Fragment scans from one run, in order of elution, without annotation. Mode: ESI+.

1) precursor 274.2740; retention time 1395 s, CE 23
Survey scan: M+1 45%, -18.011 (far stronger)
Mz = np.array([50.919,54.026,80.105,202.078,247.209,272.767,274.274])
i = np.array([7.3,8.0,7.2,58.0,6.9,7.7,100.0])

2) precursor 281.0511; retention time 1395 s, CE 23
Mz = np.array([58.635,63.235,73.012,85.223,90.549,103.371,110.383,111.706,202.077,211.333,212.439,281.051])
i = np.array([17.0,15.6,15.0,15.3,14.7,17.3,14.8,16.3,100.0,18.3,19.3,42.5])

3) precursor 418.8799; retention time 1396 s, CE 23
Mz = np.array([65.052,176.112,202.078,203.083])
i = np.array([15.7,16.3,100.0,18.3])

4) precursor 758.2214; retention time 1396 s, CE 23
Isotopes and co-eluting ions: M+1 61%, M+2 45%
Mz = np.array([80.948,82.945,97.934,129.873,149.045,167.056,202.078,221.085,225.044,239.095,281.051,283.729,289.019,299.062,341.017,353.906,355.070,359.028,415.037,429.088,503.109,579.547])
i = np.array([5.6,5.2,5.2,5.5,17.2,10.3,27.7,15.9,9.3,18.5,33.9,5.8,5.0,100.0,17.3,5.8,41.6,30.9,39.1,51.8,50.4,5.3])

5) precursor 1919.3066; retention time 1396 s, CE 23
Mz = np.array([173.989,182.087,188.063,202.077,228.320,454.769,749.805,923.329,982.007,1701.849,1763.357])
i = np.array([17.8,18.0,20.6,100.0,19.7,18.8,20.9,19.1,21.8,22.2,19.7])

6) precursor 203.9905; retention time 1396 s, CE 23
Mz = np.array([63.090,93.070,136.030,203.991])
i = np.array([20.8,19.2,20.1,100.0])

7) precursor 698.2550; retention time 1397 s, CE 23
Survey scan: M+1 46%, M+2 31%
Mz = np.array([77.099,80.948,183.783,239.095,295.104,353.344,649.942])
i = np.array([43.7,46.3,43.4,62.4,100.0,49.2,50.7])

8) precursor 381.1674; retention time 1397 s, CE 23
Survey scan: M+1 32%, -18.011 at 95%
Mz = np.array([100.953,228.966,268.090,312.295,381.167])
i = np.array([4.6,5.1,4.1,4.3,100.0])

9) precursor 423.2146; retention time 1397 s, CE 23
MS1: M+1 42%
Mz = np.array([61.945,126.168,168.959,306.197,423.214])
i = np.array([4.9,4.9,4.8,5.0,100.0])

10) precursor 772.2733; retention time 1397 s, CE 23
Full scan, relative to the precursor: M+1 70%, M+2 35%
Mz = np.array([80.948,82.894,96.024,98.881,100.987,151.159,232.984,268.004,418.650,447.823])
i = np.array([93.8,68.5,74.5,71.6,72.3,71.8,74.7,73.3,100.0,83.5])

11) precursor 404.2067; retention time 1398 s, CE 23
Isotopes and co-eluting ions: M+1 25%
Mz = np.array([58.868,64.691,70.209,75.110,119.996,126.831,253.576])
i = np.array([78.3,80.5,80.1,69.4,69.3,100.0,88.4])

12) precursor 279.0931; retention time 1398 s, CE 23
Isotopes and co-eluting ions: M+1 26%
Mz = np.array([54.547,61.122,77.217,83.779,89.848,97.674,112.380,155.333,279.093])
i = np.array([5.3,5.6,5.4,5.5,6.1,6.0,5.4,5.7,100.0])

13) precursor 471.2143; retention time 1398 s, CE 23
Mz = np.array([55.737,64.598,81.561,95.455,199.549,208.347,218.658,226.511,228.969,305.607,359.006,471.213])
i = np.array([15.2,15.6,16.0,14.0,14.3,16.7,20.4,15.6,70.9,15.8,16.7,100.0])

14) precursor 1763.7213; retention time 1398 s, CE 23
Mz = np.array([153.315,210.707,242.105,278.717,291.048,360.597,426.146,556.832,622.398,1201.967,1380.200])
i = np.array([69.6,79.9,81.5,82.0,91.6,79.7,88.9,79.2,93.2,100.0,94.3])

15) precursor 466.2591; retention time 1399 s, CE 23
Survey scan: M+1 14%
Mz = np.array([53.046,54.946,103.114,107.077,143.002,153.834,153.842,355.848,372.989,412.706])
i = np.array([85.0,86.7,100.0,80.6,80.3,78.8,74.2,81.3,89.6,85.4])

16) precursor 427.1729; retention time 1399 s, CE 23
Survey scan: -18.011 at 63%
Mz = np.array([114.847,247.057,275.875,279.260,324.308,427.173])
i = np.array([17.9,18.6,15.4,15.1,15.9,100.0])

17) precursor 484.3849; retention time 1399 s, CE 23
Mz = np.array([103.093,124.885,131.131,202.208])
i = np.array([100.0,87.4,89.4,88.2])

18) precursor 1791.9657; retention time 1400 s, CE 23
Mz = np.array([150.861,165.190,165.731,220.822,333.944,456.039,737.721,1076.702,1610.592,1762.449])
i = np.array([85.9,100.0,79.2,78.6,76.5,80.4,83.2,79.3,95.0,99.5])

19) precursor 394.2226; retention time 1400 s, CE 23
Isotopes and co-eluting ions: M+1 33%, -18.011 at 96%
Mz = np.array([63.934,64.898,88.978,95.889,108.872,127.836,228.966,353.659,373.763])
i = np.array([67.2,70.3,66.7,66.7,81.2,69.8,100.0,71.5,63.4])

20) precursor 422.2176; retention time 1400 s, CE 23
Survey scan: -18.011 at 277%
Mz = np.array([60.710,67.225,77.448,78.601,83.648,89.433,105.404,120.540,125.769,137.595,151.973,170.848,228.967,322.514])
i = np.array([66.8,56.1,70.0,60.3,71.5,64.8,58.7,59.0,55.6,61.8,83.1,74.6,100.0,73.5])

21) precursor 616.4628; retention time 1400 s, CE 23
Mz = np.array([77.931,112.978,145.061,145.171,202.090,228.967,351.742,505.581])
i = np.array([68.0,66.3,66.4,71.9,100.0,76.4,65.6,58.3])

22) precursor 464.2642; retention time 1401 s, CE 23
Mz = np.array([74.017,85.987,86.088,133.967,314.072,342.247,394.298,433.895])
i = np.array([85.4,95.8,90.3,86.9,80.7,86.7,85.5,100.0])

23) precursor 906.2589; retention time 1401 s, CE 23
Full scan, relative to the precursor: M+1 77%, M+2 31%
Mz = np.array([94.946,203.023,228.966,355.071,367.114,405.457,429.089,571.242])
i = np.array([32.7,30.7,45.5,68.1,36.0,30.7,100.0,34.6])

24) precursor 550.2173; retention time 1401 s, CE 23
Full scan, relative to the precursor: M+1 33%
Mz = np.array([164.865,192.852,228.969,306.173,339.904,486.391])
i = np.array([74.0,83.2,97.8,100.0,76.4,92.8])

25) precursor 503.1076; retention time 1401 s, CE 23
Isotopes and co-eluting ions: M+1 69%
Mz = np.array([140.888,149.046,224.155,269.264,281.051,284.299,299.062,415.038,491.695])
i = np.array([30.1,31.8,29.5,25.9,35.8,26.8,100.0,83.7,28.6])

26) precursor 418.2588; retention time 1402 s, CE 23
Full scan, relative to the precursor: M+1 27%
Mz = np.array([50.503,58.453,64.460,65.214,69.110,82.596,93.613,123.362,123.711,131.881,181.426,228.962,251.026])
i = np.array([56.5,57.3,64.7,55.1,54.6,51.7,70.2,56.3,56.7,57.9,54.7,100.0,52.1])

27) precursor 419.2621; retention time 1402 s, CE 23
Mz = np.array([50.068,59.892,88.978,120.847,201.766])
i = np.array([91.6,83.5,100.0,88.2,87.2])

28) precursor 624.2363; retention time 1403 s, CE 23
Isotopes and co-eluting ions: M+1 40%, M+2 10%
Mz = np.array([80.948,116.039,136.159,202.089,232.195,322.063,341.409,434.769])
i = np.array([47.3,47.1,42.7,100.0,51.9,44.8,44.3,51.3])

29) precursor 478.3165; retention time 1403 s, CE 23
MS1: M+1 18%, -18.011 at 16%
Mz = np.array([50.913,199.210,217.229,228.961,228.973,342.259,356.815,408.762])
i = np.array([52.2,68.4,58.3,99.5,100.0,49.2,47.8,55.9])

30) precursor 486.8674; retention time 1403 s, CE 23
Mz = np.array([139.154,160.958,222.070,226.071,469.182])
i = np.array([100.0,90.9,77.1,94.9,84.0])

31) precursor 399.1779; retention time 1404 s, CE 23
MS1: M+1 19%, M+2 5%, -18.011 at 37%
Mz = np.array([81.877,167.928,187.950,399.178])
i = np.array([1.9,2.1,2.1,100.0])

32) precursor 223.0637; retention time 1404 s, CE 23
Mz = np.array([62.026,158.036,165.122,223.064])
i = np.array([20.4,21.0,19.7,100.0])

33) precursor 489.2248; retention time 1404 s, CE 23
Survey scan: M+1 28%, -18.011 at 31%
Mz = np.array([145.151,163.815,169.219,202.089,243.280,363.844,489.226])
i = np.array([5.5,5.6,5.5,8.0,5.7,5.1,100.0])

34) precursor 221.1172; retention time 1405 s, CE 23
Mz = np.array([66.016,90.977,145.836,151.954,195.148,202.870,221.117])
i = np.array([6.1,40.6,5.7,5.8,5.8,5.8,100.0])

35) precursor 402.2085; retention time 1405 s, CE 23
Mz = np.array([59.764,63.916,67.965,82.622,107.813,110.591,157.365,206.535])
i = np.array([92.2,93.8,88.2,85.9,87.1,100.0,86.2,95.3])

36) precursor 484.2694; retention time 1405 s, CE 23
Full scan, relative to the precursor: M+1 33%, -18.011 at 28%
Mz = np.array([76.018,85.049,216.879,216.998,294.069,484.274])
i = np.array([30.4,31.7,30.8,28.5,31.1,100.0])

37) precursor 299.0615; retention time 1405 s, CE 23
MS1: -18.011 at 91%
Mz = np.array([95.938,180.991,225.127])
i = np.array([69.9,63.7,100.0])

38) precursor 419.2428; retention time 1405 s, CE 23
Mz = np.array([56.064,94.007,135.080,202.090,247.269])
i = np.array([62.7,57.5,65.5,100.0,66.4])

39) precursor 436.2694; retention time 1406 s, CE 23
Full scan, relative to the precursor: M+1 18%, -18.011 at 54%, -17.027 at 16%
Mz = np.array([175.120,233.128,348.125,357.711,362.386])
i = np.array([88.6,83.0,100.0,90.5,97.3])

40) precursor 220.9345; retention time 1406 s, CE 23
Mz = np.array([63.985,72.096,90.977])
i = np.array([18.1,26.2,100.0])

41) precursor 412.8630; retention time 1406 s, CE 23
Mz = np.array([61.348,63.791,77.852,89.311,95.904,109.621,176.287,238.550,256.658,258.959])
i = np.array([85.6,80.9,71.5,83.7,100.0,76.8,77.0,73.8,75.7,83.8])

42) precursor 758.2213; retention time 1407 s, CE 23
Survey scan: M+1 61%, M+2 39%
Mz = np.array([80.948,89.066,149.045,167.056,189.858,221.085,225.044,239.095,246.961,281.051,285.011,295.103,299.062,341.018,355.069,359.029,403.382,415.037,429.088,475.006,503.108,614.380,758.219])
i = np.array([6.4,5.0,10.4,8.1,5.2,13.1,9.0,16.7,4.9,30.3,5.0,9.6,100.0,7.7,42.2,38.5,6.1,33.2,49.2,5.2,56.4,5.6,7.2])

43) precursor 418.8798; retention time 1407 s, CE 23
Mz = np.array([92.858,95.054,118.112,199.941,228.966,232.959,246.088,282.906,354.855,390.264,406.376])
i = np.array([16.4,16.3,20.9,18.4,100.0,16.9,16.7,19.5,17.2,18.3,18.4])

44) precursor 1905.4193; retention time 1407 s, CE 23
Mz = np.array([151.815,173.154,239.727,240.643,247.930,256.027,267.159,289.642,316.150,414.309,459.055,522.500,588.253,624.259,668.711,935.443,1283.101])
i = np.array([77.1,82.2,88.8,84.4,89.1,79.4,92.0,77.4,79.8,90.5,98.0,97.6,81.6,100.0,91.8,93.8,94.1])

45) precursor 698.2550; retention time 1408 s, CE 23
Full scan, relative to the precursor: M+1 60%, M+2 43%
Mz = np.array([93.977,94.078,205.864,228.968,617.967])
i = np.array([82.7,74.0,76.5,100.0,84.2])

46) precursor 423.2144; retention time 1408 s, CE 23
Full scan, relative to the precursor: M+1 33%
Mz = np.array([57.573,69.527,78.645,87.900,100.823,180.063,221.618,246.464,423.213])
i = np.array([6.4,6.6,6.2,6.7,6.8,6.4,6.5,8.7,100.0])

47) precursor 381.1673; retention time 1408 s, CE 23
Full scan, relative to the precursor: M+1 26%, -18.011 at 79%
Mz = np.array([68.015,88.978,89.899,338.898,381.167])
i = np.array([4.8,4.9,5.0,4.7,100.0])

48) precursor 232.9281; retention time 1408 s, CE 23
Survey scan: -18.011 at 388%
Mz = np.array([125.851,131.002,195.820])
i = np.array([73.2,75.3,100.0])

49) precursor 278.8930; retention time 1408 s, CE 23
Mz = np.array([63.053,68.947,151.178,168.966,244.310,244.940])
i = np.array([97.4,95.8,99.6,100.0,99.0,96.1])

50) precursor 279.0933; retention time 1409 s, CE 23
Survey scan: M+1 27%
Mz = np.array([64.331,100.343,103.292,221.973,228.966,279.093])
i = np.array([5.3,5.6,6.7,5.0,6.9,100.0])

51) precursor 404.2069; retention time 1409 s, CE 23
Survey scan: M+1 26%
Mz = np.array([57.975,91.957,98.982,228.965])
i = np.array([89.5,82.8,82.6,100.0])

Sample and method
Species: Homo sapiens
Acquired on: Thermo Orbitrap Exploris 240
Material: cultured fibroblast cells
Time: 72 hours post infection
Strain: HFF-hTERT fibroblasts
Treatment: HCMV infection (TB40/E-GFP)
Run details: sample source: Primary human fibroblast cells (HFF); chromatography: Reversed phase; Phenomenex Kinetex C18 (100 x 2.1mm,2.6um)
Project: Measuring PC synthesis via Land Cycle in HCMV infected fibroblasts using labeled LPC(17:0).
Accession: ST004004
